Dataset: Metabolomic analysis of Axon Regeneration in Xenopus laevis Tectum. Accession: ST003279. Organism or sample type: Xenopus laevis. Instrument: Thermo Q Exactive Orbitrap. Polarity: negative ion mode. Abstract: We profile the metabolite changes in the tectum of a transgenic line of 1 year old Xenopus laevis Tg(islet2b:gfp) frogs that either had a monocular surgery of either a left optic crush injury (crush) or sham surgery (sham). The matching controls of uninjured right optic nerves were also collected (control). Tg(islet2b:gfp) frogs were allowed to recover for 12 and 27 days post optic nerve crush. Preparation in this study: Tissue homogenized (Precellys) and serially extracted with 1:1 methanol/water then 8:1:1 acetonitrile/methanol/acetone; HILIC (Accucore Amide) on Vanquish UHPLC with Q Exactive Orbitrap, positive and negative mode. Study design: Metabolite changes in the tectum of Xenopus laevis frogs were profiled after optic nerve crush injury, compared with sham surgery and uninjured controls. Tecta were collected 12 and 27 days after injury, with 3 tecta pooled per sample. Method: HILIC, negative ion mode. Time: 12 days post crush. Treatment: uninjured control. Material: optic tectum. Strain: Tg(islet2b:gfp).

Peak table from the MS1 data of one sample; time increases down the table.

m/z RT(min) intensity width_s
314.1130 3.94 7.2e4 5
259.8168 3.94 7.0e4 5
218.8172 3.94 6.9e4 5
231.9319 3.94 6.8e4 7
109.9986 3.94 6.7e4 6
143.8644 3.94 6.5e4 7
236.0961 3.94 6.5e4 5
241.8993 3.94 6.5e4 3
321.1035 3.94 6.4e4 6
180.8133 3.94 6.4e4 3
144.9911 3.94 6.3e4 7
163.9076 3.94 6.0e4 7
107.9848 3.94 5.9e4 5
174.8645 3.94 5.9e4 3
248.9737 3.94 5.8e4 6
169.8737 3.94 5.6e4 6
226.8241 3.94 5.5e4 4
178.8799 3.94 5.4e4 6
238.8585 3.94 5.3e4 5
257.9195 3.94 5.3e4 6
144.8943 3.94 5.2e4 4
128.8773 3.94 5.2e4 4
246.8055 3.94 5.0e4 4
209.0616 3.94 4.9e4 7
243.7555 3.94 4.9e4 4
203.9471 3.94 4.9e4 7
275.8248 3.94 4.8e4 6
300.0319 3.94 4.6e4 6
172.8297 3.94 4.5e4 5
287.0787 3.94 4.4e4 5
241.7579 3.94 4.4e4 7
239.7608 3.94 4.3e4 3
128.9322 3.94 4.3e4 7
94.0037 3.94 4.2e4 3
144.8930 3.94 4.2e4 3
186.8973 3.94 4.2e4 3
231.0711 3.94 4.0e4 9
137.9938 3.94 4.0e4 3
181.8995 3.94 3.9e4 6
245.9476 3.94 3.8e4 7
273.8279 3.94 3.7e4 3
171.8705 3.94 3.6e4 8
119.9460 3.94 3.5e4 14
318.0879 3.94 3.5e4 6
325.1851 3.94 3.4e4 4
265.1484 3.94 3.4e4 12
264.1360 3.94 3.3e4 3
208.8268 3.94 3.3e4 3
83.0239 3.94 3.2e4 6
240.8556 3.94 3.1e4 5
140.9853 3.94 2.9e4 3
312.7320 3.94 2.8e4 3
436.0721 3.94 2.8e4 8
150.9409 3.94 2.7e4 15
116.0245 3.94 2.6e4 5
206.7892 3.94 2.2e4 5
131.0341 3.94 2.0e4 7
84.0079 3.95 4.4e4 12
418.0817 3.95 4.3e4 6
789.3968 3.97 6.7e4 7
789.4164 3.97 5.4e4 8
87.7134 3.97 4.8e4 9
87.7114 3.97 4.0e4 6
87.7121 3.97 3.7e4 8
91.8759 3.97 3.7e4 9
247.8904 3.99 2.7e4 15
90.9925 4.02 5.8e4 12
189.9311 4.04 2.0e5 8
87.7127 4.04 5.2e4 7
344.9793 4.04 2.4e4 8
194.9239 4.06 1.5e4 8
131.0340 4.09 1.7e4 6
193.8150 4.13 1.4e5 4
150.8887 4.13 1.2e5 6
152.8857 4.13 2.9e4 5
163.8388 4.18 2.1e5 4
244.9855 4.18 1.2e5 14
250.1119 4.18 1.1e5 4
179.9022 4.18 1.1e5 10
176.8169 4.18 9.6e4 6
206.0126 4.18 8.0e4 8
297.8696 4.18 6.3e4 7
203.9469 4.18 5.4e4 5
314.1129 4.18 5.1e4 5
186.8637 4.18 4.8e4 3
220.0978 4.18 4.6e4 6
188.8608 4.18 4.4e4 4
145.9227 4.20 1.9e5 5
391.1894 4.20 1.3e5 19
158.9382 4.22 3.2e4 6
789.4149 4.25 1.4e5 14
99.9246 4.25 1.1e5 10
179.8917 4.27 1.9e5 15
789.3863 4.27 1.4e5 16
261.8134 4.27 1.2e5 14
192.9284 4.27 9.1e4 9
318.0190 4.29 9.9e4 10
173.8283 4.29 8.9e4 16
91.4908 4.29 6.7e4 7
87.7125 4.30 1.2e5 24
